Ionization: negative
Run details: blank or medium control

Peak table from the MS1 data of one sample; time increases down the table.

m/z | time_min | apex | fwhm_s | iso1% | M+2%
124.994 | 0.46 | 4.1e5 | 10 | - | -
194.019 | 0.49 | 2.7e5 | 24 | - | -
222.041 | 0.64 | 1.4e6 | 10 | - | -
124.993 | 0.64 | 5.1e5 | 46 | - | -
136.008 | 0.64 | 2.1e5 | 43 | - | -
166.053 | 0.78 | 5.7e6 | 20 | - | -
124.998 | 0.81 | 7.4e7 | 103 | - | -
222.041 | 0.88 | 1.1e6 | 16 | - | -
164.003 | 0.91 | 2.0e5 | 23 | - | -
124.993 | 0.97 | 5.4e5 | 69 | - | -
164.015 | 0.97 | 2.2e5 | 14 | - | -
164.003 | 0.97 | 2.0e5 | 24 | - | -
124.993 | 1.00 | 5.6e5 | 49 | - | -
166.053 | 1.07 | 5.9e6 | 12 | - | -
125.003 | 1.10 | 5.2e5 | 47 | - | -
136.019 | 1.10 | 2.3e5 | 22 | - | -
222.041 | 1.21 | 1.6e6 | 8 | - | -
208.015 | 1.21 | 3.4e5 | 47 | - | -
133.998 | 1.24 | 3.4e6 | 328 | - | -
106.040 | 1.27 | 1.1e6 | 12 | - | -
149.987 | 1.27 | 4.7e5 | 73 | - | -
109.003 | 1.30 | 5.6e6 | 59 | - | -
280.997 | 1.30 | 2.2e5 | 51 | - | -
150.000 | 1.37 | 6.9e5 | 45 | - | -
124.993 | 1.40 | 4.9e5 | 44 | - | -
208.016 | 1.43 | 3.6e5 | 51 | - | -
194.019 | 1.43 | 2.9e5 | 17 | - | -
136.008 | 1.43 | 2.2e5 | 49 | - | -
83.024 | 1.46 | 5.9e5 | 15 | - | -
125.004 | 1.50 | 2.1e5 | 18 | - | -
166.053 | 1.57 | 6.0e6 | 34 | - | -
109.003 | 1.57 | 5.5e6 | 67 | - | -
274.072 | 1.57 | 3.4e5 | 8 | - | -
339.198 | 1.57 | 3.3e5 | 8 | - | -
265.147 | 1.57 | 3.0e5 | 22 | - | -
292.083 | 1.60 | 7.4e5 | 10 | - | -
311.167 | 1.60 | 6.3e5 | 10 | - | -
325.183 | 1.60 | 5.9e5 | 12 | - | -
149.987 | 1.60 | 4.6e5 | 33 | - | -
312.097 | 1.63 | 3.1e5 | 8 | - | -
